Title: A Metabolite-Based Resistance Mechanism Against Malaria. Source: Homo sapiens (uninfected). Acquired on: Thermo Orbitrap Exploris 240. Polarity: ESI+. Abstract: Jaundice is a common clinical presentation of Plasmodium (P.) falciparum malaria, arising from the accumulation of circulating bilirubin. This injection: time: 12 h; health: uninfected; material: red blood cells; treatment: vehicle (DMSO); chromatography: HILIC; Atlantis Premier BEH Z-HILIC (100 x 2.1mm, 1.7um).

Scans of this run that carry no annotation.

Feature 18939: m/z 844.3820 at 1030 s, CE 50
444.8539:475 467.1882:555 654.3573:999 767.4387:682 795.4185:532 831.8036:508 842.1268:902

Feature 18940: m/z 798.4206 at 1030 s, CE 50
654.3560:999 721.4454:581 767.4459:712 772.9459:648

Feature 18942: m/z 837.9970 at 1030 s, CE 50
110.0711:999 129.1032:341 209.1933:262 240.9632:269 346.3745:268 596.1170:273 649.3068:290

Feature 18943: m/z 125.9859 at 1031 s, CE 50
43.1801:322 58.0491:317 86.1262:313 90.2023:322 108.0445:999

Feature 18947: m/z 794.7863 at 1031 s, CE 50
94.1092:813 110.0710:999 128.0215:789 176.9978:827 651.1453:830 740.1093:899

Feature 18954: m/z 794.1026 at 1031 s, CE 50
110.0714:999 249.7836:660 322.9851:704 673.2491:605 708.2512:559 725.2693:649

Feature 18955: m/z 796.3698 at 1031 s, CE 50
436.2267:362 452.1295:289 593.3448:367 654.3540:784 767.4422:999 791.4184:358

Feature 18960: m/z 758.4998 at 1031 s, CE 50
455.2719:999 571.3917:934 655.9775:967

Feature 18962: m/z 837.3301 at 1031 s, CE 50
110.0709:999 120.0808:229 129.1024:204 173.9213:154

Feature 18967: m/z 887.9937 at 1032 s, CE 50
110.0709:999 120.0807:313 129.1022:386 136.0758:240

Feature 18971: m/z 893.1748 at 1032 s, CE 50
654.3588:999 655.5656:331 656.3619:388 742.3779:319 767.4460:670 772.4113:360 775.4396:363 820.4959:459 841.4772:347

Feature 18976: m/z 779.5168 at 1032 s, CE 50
610.4664:999 645.4950:793

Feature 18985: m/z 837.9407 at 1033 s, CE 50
105.0692:238 110.0715:999 377.2431:259 457.8475:292

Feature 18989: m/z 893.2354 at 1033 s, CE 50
767.4368:999

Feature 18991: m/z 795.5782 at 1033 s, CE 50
84.0814:294 86.0965:277 110.0716:999 120.0803:415 122.0738:265 148.0892:313 165.0379:277 221.1876:264 321.8740:296 486.2096:274

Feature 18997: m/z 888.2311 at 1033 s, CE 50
110.0710:999 120.0810:438 129.1021:268 647.3278:148

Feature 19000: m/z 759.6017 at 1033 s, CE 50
553.3048:717 635.8542:774 654.3598:999

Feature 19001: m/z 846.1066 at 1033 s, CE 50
654.3613:999

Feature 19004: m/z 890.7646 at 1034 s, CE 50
467.1887:297 553.3102:428 654.3572:999 655.3631:284 749.4430:278 767.4446:913 768.4427:441 772.9260:283 813.4226:279 866.5073:428

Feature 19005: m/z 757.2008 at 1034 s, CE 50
466.2785:537 467.1851:381 538.2291:435 553.3081:529 554.2778:403 637.3281:434 654.3621:999 742.4005:501 750.4269:445 755.1091:848

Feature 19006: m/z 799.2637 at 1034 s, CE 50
553.3093:776 642.3909:421 654.3531:831 767.4378:999 772.4355:654 791.4140:574

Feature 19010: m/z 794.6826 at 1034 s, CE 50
84.0811:476 110.0714:999 119.9663:455 402.9470:434

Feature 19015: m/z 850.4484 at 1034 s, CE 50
467.2599:847 602.7737:999 767.4420:994

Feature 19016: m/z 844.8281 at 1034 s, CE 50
553.3181:612 767.4355:785 833.2148:715 841.4408:999

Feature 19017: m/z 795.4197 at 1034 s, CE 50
84.0807:935 110.0712:999 194.2271:623 253.2921:545

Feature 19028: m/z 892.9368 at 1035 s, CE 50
553.3086:507 570.3212:366 654.3550:838 767.4437:999 768.4363:401 772.4221:457 888.2294:378

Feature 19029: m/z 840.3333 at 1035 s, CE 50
462.0300:545 654.3562:999 667.3401:743 791.2925:837 838.0482:734

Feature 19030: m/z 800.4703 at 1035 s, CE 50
536.2916:999 765.6339:976

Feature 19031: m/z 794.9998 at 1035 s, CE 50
110.0713:999 163.3152:480 179.5401:436 228.4135:549 612.9026:520

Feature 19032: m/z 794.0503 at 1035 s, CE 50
84.0809:999 95.0931:515 118.5312:571 200.6807:540 228.4267:710

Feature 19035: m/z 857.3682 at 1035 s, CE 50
725.9319:943 734.2796:929 854.0092:999

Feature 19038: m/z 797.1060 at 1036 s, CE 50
467.1891:405 524.2464:278 538.2285:269 553.3152:523 637.3173:337 654.3548:999 655.3595:343 749.4386:360 767.4454:851 768.4434:315

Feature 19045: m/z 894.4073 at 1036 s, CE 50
604.1323:447 616.3674:519 654.3622:999 767.4516:858 813.4062:450

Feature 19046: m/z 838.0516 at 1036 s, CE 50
110.0716:999 121.3710:270 130.7279:300 323.4462:248 337.1455:275 720.6193:297

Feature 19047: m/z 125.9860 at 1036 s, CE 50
43.3708:360 58.9930:331 63.1292:269 74.5994:290 87.2870:380 89.4643:342 97.5449:302 108.0444:999

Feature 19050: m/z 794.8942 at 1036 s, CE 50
84.0813:952 140.8330:842 198.1851:930 237.2795:857 288.3025:999 385.4408:969 559.3116:927 611.3642:948

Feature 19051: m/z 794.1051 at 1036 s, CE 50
84.0807:811 86.0968:628 110.0719:999 120.0807:532 185.0952:383 224.0243:405 361.1842:448 707.0329:389 708.4472:443

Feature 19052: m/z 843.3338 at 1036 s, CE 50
408.7058:480 466.2674:539 553.3041:546 654.3608:877 767.4416:999

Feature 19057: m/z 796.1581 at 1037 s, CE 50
424.8471:999

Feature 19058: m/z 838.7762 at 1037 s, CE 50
110.0714:999 120.0803:510 129.1027:360 136.0760:134

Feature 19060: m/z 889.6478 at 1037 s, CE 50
513.9282:999

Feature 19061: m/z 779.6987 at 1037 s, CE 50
682.8907:999

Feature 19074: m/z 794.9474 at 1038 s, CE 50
86.0963:773 110.0724:999 179.2035:738 203.0878:921

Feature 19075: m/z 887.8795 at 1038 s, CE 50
110.0711:999 116.2453:176 120.0813:355 129.1025:439 168.5022:180 263.6045:171

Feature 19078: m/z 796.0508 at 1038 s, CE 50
559.1822:999

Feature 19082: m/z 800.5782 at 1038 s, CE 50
767.4453:905 784.9396:999

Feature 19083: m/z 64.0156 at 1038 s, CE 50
50.1732:999

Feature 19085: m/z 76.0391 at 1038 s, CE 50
56.9860:517 58.9871:444 76.0392:999

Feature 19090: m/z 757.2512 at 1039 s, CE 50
466.2756:333 467.1897:364 553.3076:438 554.2894:315 637.3156:384 654.3596:999 655.3612:504 656.3728:288 693.3688:394 749.4476:348

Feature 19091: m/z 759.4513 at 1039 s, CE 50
561.1503:827 654.3591:999

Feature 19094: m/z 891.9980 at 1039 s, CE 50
654.3670:524 767.4492:999 826.4443:477 849.4786:501

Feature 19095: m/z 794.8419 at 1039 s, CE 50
84.0805:769 85.9366:510 110.0710:999 115.8920:621 280.8474:564

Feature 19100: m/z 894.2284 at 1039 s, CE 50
654.3577:999 691.8611:674 767.4653:680 783.4086:568 866.4915:626

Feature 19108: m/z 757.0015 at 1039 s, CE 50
538.2272:585 577.3233:380 654.3627:999

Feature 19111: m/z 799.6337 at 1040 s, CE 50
553.3206:623 655.3613:758 767.4343:999

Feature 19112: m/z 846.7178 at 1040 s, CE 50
846.8215:999 867.5375:652 1054.6033:670 1069.9342:605 1194.4054:711

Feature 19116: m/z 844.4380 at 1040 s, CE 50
549.8025:933 553.3182:842 605.6106:671 654.3528:999 655.3524:823 767.4475:862

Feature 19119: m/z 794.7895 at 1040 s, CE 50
109.0545:838 110.0712:999 206.7594:900 260.9380:845 382.8460:851

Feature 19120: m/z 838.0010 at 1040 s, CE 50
110.0715:999 165.7940:376 224.0849:353 293.2764:408 310.9724:326

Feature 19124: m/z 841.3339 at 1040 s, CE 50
467.1913:356 538.2301:318 553.3071:541 637.3268:360 654.3571:881 655.3621:324 767.4427:999 768.4468:425 772.4277:312 820.4845:347

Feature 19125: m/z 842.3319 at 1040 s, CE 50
404.6292:512 462.0839:570 494.7632:636 553.3087:571 654.3547:998 767.4438:999 775.4647:551 795.3954:603

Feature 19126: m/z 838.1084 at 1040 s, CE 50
494.9868:984 650.6628:999 826.0867:968

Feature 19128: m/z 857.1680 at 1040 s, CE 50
890.7169:708 913.6880:999 913.9062:769 1787.1135:784

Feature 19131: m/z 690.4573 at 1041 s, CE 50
84.0806:514 110.0713:999 237.0298:473 389.0606:498 646.3049:523

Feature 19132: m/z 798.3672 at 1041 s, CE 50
668.1230:913 767.4444:999

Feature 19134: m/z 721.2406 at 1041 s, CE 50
654.3506:999

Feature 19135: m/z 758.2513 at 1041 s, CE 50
402.1012:730 420.3339:744 421.0001:837 429.2036:808 459.5150:999 504.2027:871 558.4213:754 594.3087:830 626.3095:774 710.8436:734

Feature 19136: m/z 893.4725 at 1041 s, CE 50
400.1623:493 453.4381:463 482.2054:488 654.3672:999 688.1478:557 767.4485:918 772.4064:696 882.9687:603 886.4810:581

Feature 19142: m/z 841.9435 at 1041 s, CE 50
445.2132:335 467.1890:457 654.3561:944 655.3605:446 693.3861:348 749.4375:370 767.4397:999 768.4434:589 772.4304:359 820.4900:368

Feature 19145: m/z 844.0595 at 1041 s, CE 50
654.3554:791 661.3673:538 767.4387:999

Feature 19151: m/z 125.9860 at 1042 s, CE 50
42.9846:448 71.0097:425 84.9600:569 108.0442:999

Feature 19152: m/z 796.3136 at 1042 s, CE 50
796.8997:976 1054.6023:999 1725.8884:692 4736.4805:847

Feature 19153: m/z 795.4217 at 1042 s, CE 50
84.0810:999 228.4221:993

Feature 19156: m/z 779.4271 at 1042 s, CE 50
578.9733:999

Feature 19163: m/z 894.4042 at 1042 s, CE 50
568.3239:726 654.3607:853 767.4409:999

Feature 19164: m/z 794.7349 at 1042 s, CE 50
208.0640:999 219.1412:781 375.6736:787 475.0635:881 584.1310:887 663.2282:894

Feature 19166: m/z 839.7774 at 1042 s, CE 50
110.0710:999 120.0810:364 129.1021:355 244.9582:124

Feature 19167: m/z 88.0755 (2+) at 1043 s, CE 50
43.0178:282 55.9050:92 70.0650:726 71.0489:116 88.0757:999 168.6311:104

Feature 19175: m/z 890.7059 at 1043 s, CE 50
467.1889:313 524.2499:328 553.3075:604 654.3600:999 655.3623:350 749.4420:354 767.4413:887 768.4455:427 820.4884:430 866.5114:436

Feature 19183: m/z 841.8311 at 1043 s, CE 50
467.1891:397 538.2295:347 553.3143:399 637.3315:333 654.3528:916 655.3603:420 767.4421:999 768.4449:419 772.4246:331 820.4869:360

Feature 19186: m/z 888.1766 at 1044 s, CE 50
104.7840:194 110.0714:999 120.0813:305 129.1029:458 130.4299:211 168.5703:239 228.4350:283

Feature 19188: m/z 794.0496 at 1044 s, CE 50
84.0806:999 174.0316:941 223.1589:921 373.9034:948 491.3558:904

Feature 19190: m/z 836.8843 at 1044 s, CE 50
110.0714:999 128.0612:250 129.1027:317 147.8277:230 191.2126:260

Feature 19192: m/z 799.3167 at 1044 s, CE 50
553.3111:346 571.6207:359 654.3654:858 767.4423:543 772.4119:434 799.3246:999

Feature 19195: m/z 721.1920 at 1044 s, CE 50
657.9547:999

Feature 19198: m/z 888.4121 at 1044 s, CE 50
110.0716:999 120.0813:529 129.1032:425 135.0641:244 139.9640:240 332.7412:238

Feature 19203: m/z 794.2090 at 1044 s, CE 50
96.2082:712 115.4405:841 121.4113:872 228.4329:999 390.8878:850

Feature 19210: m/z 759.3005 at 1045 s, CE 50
500.6205:932 554.2796:790 654.3604:999

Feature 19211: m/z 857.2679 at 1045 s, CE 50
840.8698:999

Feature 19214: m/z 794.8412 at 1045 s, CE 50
95.9358:821 148.1283:896 197.1423:906 281.8350:839 519.2023:999

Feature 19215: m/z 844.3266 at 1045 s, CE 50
466.2765:999 538.2223:982

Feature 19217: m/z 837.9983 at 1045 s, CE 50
94.2793:831 110.0715:999 206.5592:826 228.4359:813

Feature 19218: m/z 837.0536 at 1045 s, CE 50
87.9268:343 110.0714:999 120.0812:428 417.2225:394

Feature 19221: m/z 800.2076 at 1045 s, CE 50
596.3124:999

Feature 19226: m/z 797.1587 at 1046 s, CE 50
467.1891:467 495.2663:314 538.2280:305 553.3071:464 636.8514:298 654.3593:999 656.3653:323 757.4279:338 765.4097:362 767.4449:939

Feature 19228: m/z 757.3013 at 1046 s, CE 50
503.6896:823 553.3091:945 655.3464:999 729.4147:960

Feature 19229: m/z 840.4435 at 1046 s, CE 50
546.7905:738 767.4465:999 825.4470:707

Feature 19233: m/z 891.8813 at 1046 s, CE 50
924.4491:835 957.5397:952 1010.5482:999 1239.6254:847

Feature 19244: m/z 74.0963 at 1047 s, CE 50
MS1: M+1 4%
46.0651:106 74.0964:999

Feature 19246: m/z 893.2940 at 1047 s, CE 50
767.4478:999

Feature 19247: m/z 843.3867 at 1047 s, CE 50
456.1039:772 708.7855:906 841.8408:999

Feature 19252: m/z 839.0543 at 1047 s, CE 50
110.0716:999 120.0807:596 129.1020:555 178.7884:306 231.2003:325 389.8377:308

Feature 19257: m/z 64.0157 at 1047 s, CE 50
44.8941:999 57.0217:878

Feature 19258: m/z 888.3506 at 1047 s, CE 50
110.0716:999 120.0814:353 193.1309:273 618.5565:293 713.9398:292 821.4269:333

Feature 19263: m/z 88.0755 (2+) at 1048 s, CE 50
43.0178:245 66.3815:61 70.0651:431 88.0756:999 106.0661:66

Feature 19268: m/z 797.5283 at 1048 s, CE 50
467.1861:465 538.2210:369 553.3182:450 574.5174:377 654.3588:999 655.3716:545 767.4401:686

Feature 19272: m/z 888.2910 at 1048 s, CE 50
94.5743:290 98.3922:270 110.0715:999 465.3206:388 599.7318:323

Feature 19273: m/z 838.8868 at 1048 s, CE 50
102.0564:315 110.0712:999 120.0805:486 129.1030:399 212.0505:322 392.2642:402

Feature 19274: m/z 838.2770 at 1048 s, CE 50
113.9235:813 220.3973:999 549.9801:866

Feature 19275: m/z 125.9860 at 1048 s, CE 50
56.1648:443 59.1993:534 73.1762:515 73.1890:444 84.9595:503 108.0445:999 122.2865:569

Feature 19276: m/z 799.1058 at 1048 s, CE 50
478.4269:763 675.0151:899 774.7405:999

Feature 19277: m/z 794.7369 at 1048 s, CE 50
94.1068:932 184.9678:967 536.4859:922 682.8495:999

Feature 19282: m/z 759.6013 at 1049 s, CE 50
759.4120:999 4976.8462:875

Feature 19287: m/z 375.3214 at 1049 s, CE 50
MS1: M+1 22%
51.3307:690 51.7766:731 56.2731:661 78.0969:813 82.5766:736 100.4540:738 228.4349:999 351.8367:792 358.9874:831

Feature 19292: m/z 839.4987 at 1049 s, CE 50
94.0440:447 108.2592:375 110.0715:999 228.4143:498 255.6571:393 278.0496:459 409.5097:443

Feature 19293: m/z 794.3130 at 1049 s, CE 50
121.7859:748 175.7301:739 183.3781:769 228.4128:951 284.5965:999

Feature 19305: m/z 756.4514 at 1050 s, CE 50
84.0807:819 86.0965:696 86.1155:424 110.0712:999 129.1023:533 163.0498:439 304.8889:361 341.8688:423 389.9587:405

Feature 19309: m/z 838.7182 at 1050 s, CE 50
110.0706:999 117.8923:715 265.1107:739 474.4845:755 607.0863:789
